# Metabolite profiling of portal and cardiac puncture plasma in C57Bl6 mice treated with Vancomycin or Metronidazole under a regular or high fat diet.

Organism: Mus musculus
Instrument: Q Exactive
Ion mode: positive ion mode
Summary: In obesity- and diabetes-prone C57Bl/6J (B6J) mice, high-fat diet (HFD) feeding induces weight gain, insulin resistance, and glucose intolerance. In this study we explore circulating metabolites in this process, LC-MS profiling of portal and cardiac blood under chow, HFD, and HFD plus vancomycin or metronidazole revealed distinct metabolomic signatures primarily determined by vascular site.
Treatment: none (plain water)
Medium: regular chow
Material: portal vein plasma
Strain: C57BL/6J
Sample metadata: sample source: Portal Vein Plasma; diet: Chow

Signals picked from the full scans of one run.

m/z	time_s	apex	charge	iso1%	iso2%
391.281	116	6.9e5	-	-	-
261.131	116	6.1e5	-	-	-
150.090	116	4.7e5	-	-	-
347.219	116	4.3e5	-	-	-
76.383	116	3.8e5	-	-	-
543.372	116	3.6e5	-	-	-
278.158	116	3.4e5	-	-	-
212.163	116	3.0e5	-	-	-
256.189	116	2.9e5	-	-	-
171.614	116	2.7e5	-	-	-
102.709	116	2.7e5	-	-	-
371.255	116	2.7e5	-	-	-
221.152	116	2.4e5	-	-	-
164.106	116	2.3e5	-	-	-
515.312	116	2.1e5	-	-	-
668.453	116	1.7e6	1	31	-
531.307	116	1.4e6	1	31	-
288.214	116	6.8e5	-	-	-
232.042	116	6.7e5	-	-	-
84.080	116	6.5e5	-	-	-
71.085	116	6.3e5	-	-	-
389.266	116	5.8e5	1	38	-
172.132	116	4.6e5	-	-	-
131.533	116	4.2e5	-	-	-
181.025	116	3.8e5	-	-	-
353.244	116	3.7e5	-	-	-
111.019	116	3.5e5	-	-	-
115.075	116	2.9e5	-	-	-
172.169	116	2.9e5	-	-	-
375.286	116	2.4e5	-	-	-
346.145	116	2.2e5	-	-	-
128.106	116	2.1e5	-	-	-
246.058	117	1.5e6	1	13	-
373.271	117	1.1e6	1	28	-
496.269	117	9.5e5	1	31	-
355.260	117	7.5e5	1	26	-
216.194	117	2.8e5	-	-	-
242.173	117	2.7e5	-	-	-
247.053	117	2.6e5	-	-	-
229.132	117	2.3e5	-	-	-
198.051	117	2.7e5	-	-	-
514.280	117	2.4e5	-	-	-
202.142	117	2.3e5	-	-	-
392.284	117	2.1e5	-	-	-
186.148	117	2.0e5	-	-	-
158.026	117	1.2e6	-	-	-
105.090	117	5.8e5	-	-	-
683.127	117	5.1e5	-	-	-
262.178	117	3.4e5	-	-	-
169.121	117	2.7e5	-	-	-
131.106	117	2.7e5	-	-	-
260.184	117	2.1e5	-	-	-
682.121	118	5.9e5	-	-	-
224.184	118	3.3e5	-	-	-
684.119	118	2.1e5	-	-	-
184.132	118	2.1e5	-	-	-
207.158	118	1.8e6	1	10	-
269.184	118	1.1e6	-	-	-
304.297	118	5.2e5	1	25	-
274.199	118	4.9e5	-	-	-
140.999	118	4.6e5	-	-	-
131.117	118	4.5e5	-	-	-
370.352	118	2.2e5	-	-	-
87.080	118	6.2e5	-	-	-
332.328	118	3.0e5	-	-	-
170.116	118	2.0e5	-	-	-
83.060	118	9.9e5	-	-	-
283.173	118	3.7e5	-	-	-
133.085	118	2.0e5	-	-	-
286.210	119	1.7e6	1	15	-
145.060	119	2.4e5	-	-	-
203.127	119	2.1e5	-	-	-
182.018	119	2.3e5	-	-	-
74.096	119	2.3e6	-	-	-
79.021	119	5.0e5	-	-	-
244.062	120	1.0e6	1	14	-
102.091	120	2.4e5	-	-	-
714.058	120	1.9e5	-	-	-
274.076	120	1.6e6	1	11	-
140.106	120	3.5e5	-	-	-
130.049	120	2.5e5	-	-	-
444.053	120	8.2e5	-	-	-
217.055	120	6.5e5	-	-	-
174.050	120	6.2e5	-	-	-
393.047	120	4.1e5	-	-	-
232.068	120	3.9e5	-	-	-
713.060	120	1.4e6	-	-	-
338.047	120	1.3e6	-	-	-
711.063	120	1.2e6	1	11	-
715.057	120	1.2e6	1	6	58
340.044	120	1.0e6	-	-	-
446.050	120	9.2e5	-	-	-
709.066	120	6.7e5	-	-	-
300.199	120	6.5e5	-	-	-
336.050	120	6.3e5	-	-	-
448.048	120	5.6e5	-	-	-
285.045	120	5.2e5	-	-	-
497.057	120	4.9e5	-	-	-
342.041	120	4.2e5	-	-	-
179.039	120	3.9e5	-	-	-
177.042	120	3.9e5	-	-	-
442.056	120	3.1e5	-	-	-
344.225	120	2.8e5	-	-	-
719.051	120	2.6e5	-	-	-
450.044	120	2.5e5	-	-	-
499.054	121	5.9e5	-	-	-
501.051	121	4.9e5	-	-	-
283.048	121	3.2e5	-	-	-
391.050	121	3.6e5	-	-	-
287.042	121	2.9e5	-	-	-
503.048	121	2.1e5	-	-	-
144.981	121	2.8e5	-	-	-
196.125	121	2.7e5	-	-	-
184.984	122	2.9e5	-	-	-
232.153	122	2.2e6	1	12	-
369.348	122	7.1e5	-	-	-
304.209	122	1.9e5	-	-	-
495.060	122	1.9e5	-	-	-
102.127	123	6.7e5	-	-	-
130.060	123	5.1e5	-	-	-
460.266	123	2.7e5	-	-	-
85.039	123	2.3e5	-	-	-
378.282	123	2.0e5	-	-	-
318.225	123	4.3e5	1	20	-
171.185	123	2.3e5	-	-	-
74.096	124	2.5e6	-	-	-
387.085	124	5.4e5	1	15	-
250.986	130	2.7e5	-	-	-
206.101	132	4.3e5	-	-	-
189.075	132	3.6e5	-	-	-
171.064	133	2.7e5	-	-	-
289.162	134	7.4e5	-	-	-
350.214	134	1.9e5	-	-	-
333.188	134	7.0e5	1	18	-
306.188	134	2.9e5	-	-	-
271.152	134	2.7e6	1	16	-
112.075	136	3.5e5	-	-	-
373.127	136	2.4e5	-	-	-
371.121	136	3.3e5	-	-	-
313.159	137	1.9e6	1	19	-
336.235	137	1.5e6	1	18	-
372.124	137	1.4e6	-	-	-
389.151	137	2.1e5	-	-	-
253.118	137	7.2e5	1	13	-
144.981	137	4.9e5	-	-	-
146.979	137	2.0e5	-	-	-
203.090	137	2.6e6	1	10	-
220.116	137	1.9e6	-	-	-
195.075	137	7.7e5	1	12	-
120.044	137	3.9e5	-	-	-
380.334	137	2.8e5	-	-	-
266.137	138	5.1e5	1	19	-
149.059	138	4.4e5	-	-	-
234.132	138	1.2e6	1	11	-
150.090	138	5.4e5	-	-	-
141.054	138	4.4e5	-	-	-
301.116	138	2.6e6	1	15	-
173.080	138	2.4e6	1	10	-
333.142	138	2.2e6	-	-	-
277.162	138	2.0e6	1	14	-
155.069	138	1.5e6	1	8	-
137.059	138	1.4e6	1	9	-
315.131	138	9.7e5	1	19	-
159.064	138	9.1e5	-	-	-
261.131	138	8.8e5	1	14	-
256.225	138	6.8e5	1	13	-
268.152	138	5.9e5	1	17	-
489.206	138	5.6e5	1	22	-
299.144	138	3.8e5	-	-	-
186.083	138	3.8e5	-	-	-
135.080	138	3.8e5	-	-	-
181.085	138	3.6e5	-	-	-
113.059	138	3.5e5	-	-	-
127.075	138	3.2e5	-	-	-
163.074	138	3.1e5	-	-	-
357.276	138	3.0e5	-	-	-
237.147	138	2.9e5	-	-	-
344.093	138	2.7e5	-	-	-
205.121	138	2.2e5	-	-	-
459.256	138	2.1e5	-	-	-
410.323	138	2.1e5	-	-	-
221.120	138	2.1e5	-	-	-
173.116	138	2.9e6	1	10	-
141.090	138	1.9e6	1	9	-
155.106	138	1.9e6	1	11	-
225.111	138	1.5e6	1	16	17
211.168	138	1.4e6	1	16	-
193.158	138	1.0e6	1	13	-
137.095	138	8.1e5	1	7	-
190.143	138	6.2e5	-	-	-
278.158	138	4.7e5	-	-	-
105.069	138	3.3e5	-	-	-
258.204	138	3.1e5	-	-	-
645.287	138	2.8e5	1	55	-
472.224	138	2.7e5	-	-	-
540.231	138	2.4e5	-	-	-
205.106	138	2.4e5	-	-	-
606.472	138	2.2e5	-	-	-
272.073	138	2.0e5	-	-	-
250.176	138	1.9e5	-	-	-
559.170	139	9.5e5	1	31	-
273.251	139	8.1e5	1	16	-
105.090	139	7.6e5	-	-	-
209.116	139	6.9e5	-	-	-
95.085	139	6.0e5	-	-	-
167.106	139	6.0e5	-	-	-
175.147	139	5.5e5	-	-	-
166.085	139	5.5e5	-	-	-
179.142	139	3.7e5	-	-	-
185.029	139	3.3e5	-	-	-
81.069	139	3.3e5	-	-	-
119.085	139	3.2e5	-	-	-
386.140	139	2.8e5	-	-	-
441.245	139	2.7e5	-	-	-
181.121	139	2.6e5	-	-	-
466.407	139	2.3e5	-	-	-
164.106	139	2.3e5	-	-	-
226.179	139	2.6e6	1	13	9
285.128	139	2.2e6	1	12	-
153.090	139	1.9e6	1	11	-
211.132	139	7.0e5	1	15	-
87.080	139	6.9e5	-	-	-
197.153	139	4.9e5	-	-	-
452.391	139	3.0e5	1	31	-
246.168	139	3.0e5	-	-	-
73.064	139	3.0e5	-	-	-
191.127	139	2.4e5	-	-	-
303.178	139	2.4e5	-	-	-
246.058	139	1.3e6	1	10	-
131.106	139	4.1e5	-	-	-
346.146	139	3.7e5	-	-	-
217.161	139	3.7e5	-	-	-
438.376	139	3.5e5	1	31	-
386.225	139	3.2e5	-	-	-
253.103	139	2.8e5	-	-	-
195.100	140	2.5e6	1	14	-
177.090	140	2.2e6	1	10	-
248.147	140	1.8e6	1	15	-
200.163	140	9.7e5	1	11	-
230.173	140	5.3e5	1	21	-
212.163	140	5.1e5	-	-	-
279.091	140	5.0e5	1	26	-
159.101	140	4.7e5	-	-	-
189.063	140	3.4e5	-	-	-
149.095	140	2.7e5	-	-	-
276.178	140	1.5e6	-	-	-
308.204	140	1.4e6	1	19	-
253.052	140	6.4e5	-	-	-
232.068	140	6.1e5	-	-	-
224.184	140	6.0e5	1	14	-
182.018	140	2.2e5	-	-	-
331.209	140	2.0e5	-	-	-
637.409	140	1.9e5	-	-	-
334.145	140	3.7e5	-	-	-
145.060	140	2.1e5	-	-	-
370.058	140	9.6e5	1	15	-
424.360	141	3.9e5	1	28	-
139.074	141	1.0e6	1	10	-
249.031	141	3.9e5	-	-	-
277.182	141	2.3e5	-	-	-
543.372	141	2.2e5	1	35	-
186.148	141	5.2e5	1	15	-
210.111	141	3.0e5	-	-	-
342.064	142	1.5e6	1	12	3
174.050	142	1.1e6	1	8	-
191.105	142	7.2e5	1	15	-
407.276	142	4.9e5	-	-	-
325.037	142	2.1e5	-	-	-
274.076	142	2.9e6	1	9	-
424.302	142	2.1e6	1	23	3
216.158	142	8.2e5	-	-	-
198.148	142	5.0e5	-	-	-
212.090	142	2.5e5	-	-	-
169.133	142	2.2e5	-	-	-
102.091	142	1.0e6	1	6	-
389.265	142	5.4e5	1	26	-
353.244	142	5.1e5	1	26	-
242.210	142	5.1e5	-	-	-
128.045	142	4.6e5	-	-	-
240.158	142	2.5e5	-	-	-
302.230	143	6.7e5	1	21	-
371.255	143	2.5e5	1	27	-
361.136	143	1.1e6	1	23	-
217.055	143	1.1e6	1	7	-
149.026	143	7.4e5	-	-	-
203.076	143	6.3e5	-	-	-
171.148	144	2.0e6	1	11	-
109.101	144	2.8e5	-	-	-
144.981	144	2.1e5	-	-	-
357.276	144	3.8e5	1	31	-
269.184	145	7.9e5	-	-	-
286.210	145	6.8e5	-	-	-
305.157	145	2.3e5	-	-	-
288.214	145	1.1e6	1	16	-
150.057	145	2.1e5	-	-	-
184.132	146	5.0e5	1	11	-
202.143	146	6.3e5	-	-	-
391.281	147	9.2e5	1	30	-
287.185	147	2.7e5	-	-	-
346.165	147	2.5e5	-	-	-
426.318	147	1.4e6	1	23	-
333.255	147	2.0e5	-	-	-
86.096	148	9.2e5	1	5	-
373.271	148	6.3e5	1	28	-
144.981	148	5.0e5	-	-	-
146.979	148	2.8e5	-	-	-
682.121	148	2.2e5	-	-	-
256.189	148	2.7e5	1	14	-
355.260	148	2.0e5	1	32	-
216.194	149	1.0e6	1	13	-
289.200	149	2.5e5	-	-	-
332.252	149	1.1e6	-	-	-
274.199	149	1.1e6	-	-	-
158.117	150	4.0e5	1	9	-
369.348	150	3.9e5	1	32	-
170.116	151	1.0e6	-	-	-
128.106	151	5.8e5	1	9	-
251.183	152	6.0e5	1	16	-
146.059	152	3.0e5	-	-	-
372.124	152	2.8e5	-	-	-
114.029	152	2.7e5	-	-	-
180.064	152	1.8e6	1	10	-
165.057	153	5.3e5	-	-	-
463.853	153	2.4e5	-	-	-
171.075	153	1.3e6	-	-	-
188.127	153	5.6e5	-	-	-
105.033	153	4.2e5	1	10	-
156.101	154	2.2e6	-	-	-
131.048	154	1.6e6	-	-	-
151.005	154	6.1e5	-	-	-
242.173	154	3.9e5	1	17	-
144.981	154	2.0e5	-	-	-
223.025	154	4.8e5	-	-	-
141.040	155	2.7e5	-	-	-
461.855	155	2.0e5	-	-	-
206.080	155	1.3e6	-	-	-
260.184	155	2.8e5	-	-	-
288.079	155	2.6e5	-	-	-
157.104	156	2.0e5	-	-	-
177.090	156	1.3e6	1	12	-
247.053	156	1.1e6	1	11	-
209.099	158	2.8e5	-	-	-
184.045	158	2.6e5	-	-	-
144.981	160	2.1e5	-	-	-
208.095	160	2.6e6	-	-	-
193.142	160	8.7e5	1	10	-
228.158	160	4.0e5	-	-	-
444.053	160	2.9e5	-	-	-
244.062	160	2.0e5	-	-	-
713.060	160	5.2e5	-	-	-
135.101	160	3.3e5	-	-	-
76.039	162	4.8e5	-	-	-
390.245	162	3.0e5	1	23	-
250.986	162	2.9e5	-	-	-
200.127	162	2.5e5	-	-	-
260.076	162	4.1e5	-	-	-
336.050	162	2.8e5	-	-	-
272.183	163	4.5e5	-	-	-
234.086	165	1.4e6	1	11	-
711.063	165	4.7e5	-	-	-
273.096	165	5.1e5	1	14	-
259.187	165	3.0e5	-	-	-
174.111	165	1.4e6	1	9	-
340.044	165	4.2e5	-	-	-
244.153	166	2.3e5	-	-	-
186.111	167	3.3e5	-	-	-
74.060	167	9.1e5	-	-	-
233.090	168	1.5e6	-	-	-
189.061	168	2.0e5	-	-	-
130.064	169	2.9e5	-	-	-
127.049	170	8.2e5	1	6	-
237.168	170	3.6e5	-	-	-
292.163	170	2.5e5	1	18	-
201.101	170	2.4e5	-	-	-
165.111	171	2.6e5	-	-	-
229.096	171	2.1e5	-	-	-
181.052	171	1.3e6	-	-	-
294.138	171	3.6e5	-	-	-
205.096	171	2.0e5	-	-	-
217.055	172	1.8e6	1	7	-
174.050	172	1.4e6	1	6	-
338.047	172	5.3e5	-	-	-
249.081	172	2.4e5	-	-	-
172.096	174	7.4e5	-	-	-
267.095	175	3.6e5	-	-	-
160.096	175	9.2e5	-	-	-
83.049	175	2.2e5	-	-	-
446.051	175	3.2e5	-	-	-
717.054	175	2.6e5	-	-	-
158.080	175	9.6e5	-	-	-
337.173	175	5.5e5	-	-	-
76.271	175	2.9e5	-	-	-
137.070	175	2.7e5	-	-	-
709.066	175	2.5e5	-	-	-
221.120	176	3.9e5	1	11	-
76.272	177	4.9e5	-	-	-
144.981	178	3.4e5	-	-	-
156.065	178	3.0e5	-	-	-
262.036	179	2.7e5	1	14	-
499.054	180	2.5e5	-	-	-
